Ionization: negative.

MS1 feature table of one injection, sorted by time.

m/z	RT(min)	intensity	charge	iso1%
441.987	2.99	2.2e1	-	-
184.874	2.99	1.1e1	-	-
547.167	2.99	9.6e0	-	-
570.075	2.99	9.1e0	-	-
629.017	2.99	6.7e1	-	-
403.056	3.00	3.0e1	-	-
158.977	3.00	2.3e1	-	-
373.048	3.02	2.4e1	-	-
355.113	3.02	2.2e1	-	-
322.098	3.03	6.1e1	-	-
1153.392	3.03	1.9e1	-	-
405.144	3.04	1.5e1	-	-
206.972	3.04	9.6e0	-	-
430.146	3.05	3.0e1	-	-
103.920	3.05	1.0e1	-	-
178.985	3.06	9.6e0	-	-
397.174	3.07	4.5e1	-	-
102.952	3.08	1.9e1	-	-
162.987	3.09	1.1e1	-	-
408.050	3.10	8.5e1	-	-
494.087	3.10	3.3e1	-	-
479.088	3.12	1.5e1	-	-
490.977	3.13	6.5e1	-	-
472.962	3.13	5.5e1	-	-
475.976	3.13	2.8e1	-	-
152.900	3.13	2.7e1	-	-
388.045	3.13	2.3e1	-	-
488.951	3.13	1.1e1	-	-
259.017	3.14	5.5e1	-	-
516.977	3.14	3.0e1	-	-
345.919	3.14	2.4e1	-	-
290.993	3.14	2.4e1	-	-
490.022	3.15	3.3e1	-	-
412.025	3.15	6.5e1	-	-
406.036	3.15	2.7e1	-	-
423.529	3.15	2.5e1	-	-
278.987	3.16	2.8e1	-	-
101.029	3.16	1.9e1	-	-
458.048	3.16	1.6e1	-	-
393.105	3.17	2.9e1	-	-
